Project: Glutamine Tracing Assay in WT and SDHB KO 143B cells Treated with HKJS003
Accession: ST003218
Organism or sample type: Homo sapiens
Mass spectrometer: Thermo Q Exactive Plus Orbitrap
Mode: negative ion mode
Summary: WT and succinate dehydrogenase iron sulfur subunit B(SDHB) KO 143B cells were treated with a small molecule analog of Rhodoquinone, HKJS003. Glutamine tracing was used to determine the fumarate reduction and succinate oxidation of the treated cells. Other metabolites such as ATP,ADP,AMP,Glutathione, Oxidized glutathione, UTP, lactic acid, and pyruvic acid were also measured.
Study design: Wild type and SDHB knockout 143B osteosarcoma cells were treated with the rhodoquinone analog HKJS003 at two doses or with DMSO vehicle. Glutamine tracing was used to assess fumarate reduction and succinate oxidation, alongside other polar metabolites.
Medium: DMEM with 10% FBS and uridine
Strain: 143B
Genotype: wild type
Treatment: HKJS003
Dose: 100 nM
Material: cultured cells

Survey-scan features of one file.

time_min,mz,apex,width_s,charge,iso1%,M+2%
15.25,115.029,1.2e5,32,-,-,-
15.25,163.050,1.1e5,45,-,-,-
15.25,253.085,1.1e5,21,1,8,-
15.25,164.057,1.1e5,52,-,-,-
15.25,186.067,9.8e4,25,-,-,-
15.25,131.043,9.8e4,19,-,-,-
15.25,160.070,9.4e4,23,-,-,-
15.25,145.040,9.4e4,26,-,-,-
15.25,181.051,8.1e4,15,-,-,-
15.25,119.043,8.0e4,41,-,-,-
15.25,121.059,7.8e4,25,-,-,-
15.25,149.071,7.7e4,7,-,-,-
15.25,134.054,7.5e4,26,-,-,-
15.25,216.052,7.4e4,17,-,-,-
15.25,130.094,7.1e4,87,-,-,-
15.25,239.069,6.7e4,49,-,-,-
15.25,294.111,6.7e4,22,-,-,-
15.25,116.079,6.3e4,12,-,-,-
15.25,118.932,6.2e4,17,-,-,-
15.27,200.173,7.0e4,80,-,-,-
15.27,151.070,6.4e4,13,-,-,-
15.30,232.084,1.8e5,45,-,-,-
15.30,144.019,1.2e5,23,-,-,-
15.30,221.068,8.9e4,17,-,-,-
15.30,194.057,8.3e4,28,-,-,-
15.30,186.041,8.0e4,17,-,-,-
15.30,204.052,7.8e4,29,-,-,-
15.30,201.041,7.4e4,19,-,-,-
15.30,192.089,6.3e4,9,-,-,-
15.32,74.992,2.2e5,75,-,-,-
15.32,190.062,1.9e5,58,-,-,-
15.32,118.004,1.7e5,32,-,-,-
15.32,119.035,1.4e5,55,-,-,-
15.32,171.030,8.4e4,7,-,-,-
15.32,121.003,7.8e4,28,-,-,-
15.32,139.061,7.2e4,19,-,-,-
15.32,143.045,6.9e4,28,-,-,-
15.40,151.039,6.4e4,22,-,-,-
15.52,198.078,4.4e5,52,-,-,-
15.52,174.067,3.1e5,68,-,-,-
15.52,151.062,2.6e5,12,-,-,-
15.52,162.030,2.0e5,62,-,-,-
15.52,176.057,1.9e5,77,-,-,-
15.52,155.036,1.8e5,13,-,-,-
15.52,241.084,1.8e5,12,-,-,-
15.52,217.073,1.8e5,19,-,-,-
15.52,146.046,1.7e5,10,-,-,-
15.52,218.068,1.6e5,13,-,-,-
15.52,192.077,1.4e5,10,-,-,-
15.52,230.068,1.4e5,13,-,-,-
15.52,244.084,1.3e5,13,-,-,-
15.52,194.057,1.2e5,15,-,-,-
15.52,220.084,1.2e5,12,-,-,-
15.52,224.094,1.1e5,11,-,-,-
15.52,267.100,1.1e5,13,1,7,-
15.52,141.066,1.0e5,77,-,-,-
15.52,215.057,9.0e4,10,-,-,-
15.52,271.095,8.4e4,12,-,-,-
15.52,188.046,8.4e4,36,-,-,-
15.52,174.030,8.1e4,15,-,-,-
15.52,165.030,7.7e4,9,-,-,-
15.52,242.068,7.0e4,49,-,-,-
15.52,140.034,6.6e4,36,-,-,-
15.52,240.100,6.5e4,6,-,-,-
15.52,223.083,6.5e4,9,-,-,-
15.52,226.110,6.4e4,15,-,-,-
15.52,221.104,6.4e4,4,-,-,-
15.54,177.077,5.2e5,71,-,-,-
15.54,144.056,4.8e5,46,-,-,-
15.54,117.020,4.7e5,12,-,-,-
15.54,152.046,4.5e5,46,-,-,-
15.54,123.019,4.3e5,13,-,-,-
15.54,216.089,4.2e5,62,-,-,-
15.54,166.061,4.0e5,61,-,-,-
15.54,150.030,4.0e5,71,-,-,-
15.54,201.078,4.0e5,13,-,-,-
15.54,190.073,3.9e5,13,-,-,-
15.54,158.046,3.9e5,13,-,-,-
15.54,184.062,3.8e5,62,-,-,-
15.54,120.019,3.7e5,13,-,-,-
15.54,178.061,3.7e5,13,-,-,-
15.54,146.071,3.7e5,71,-,-,-
15.54,214.073,3.6e5,13,-,-,-
15.54,188.057,3.4e5,46,-,-,-
15.54,138.030,3.4e5,15,-,-,-
15.54,135.055,3.3e5,46,-,-,-
15.54,147.030,3.2e5,46,-,-,-
15.54,135.030,3.2e5,15,-,-,-
15.54,191.057,3.2e5,13,-,-,-
15.54,193.073,2.9e5,12,-,-,-
15.54,205.073,2.9e5,13,-,-,-
15.54,132.019,2.6e5,12,-,-,-
15.54,159.030,2.6e5,13,-,-,-
15.54,210.078,2.6e5,77,-,-,-
15.54,183.067,2.6e5,38,-,-,-
15.54,160.062,2.6e5,15,-,-,-
15.54,137.046,2.6e5,70,-,-,-
15.54,135.019,2.5e5,71,-,-,-
15.54,158.035,2.4e5,13,-,-,-
15.54,196.062,2.4e5,13,-,-,-
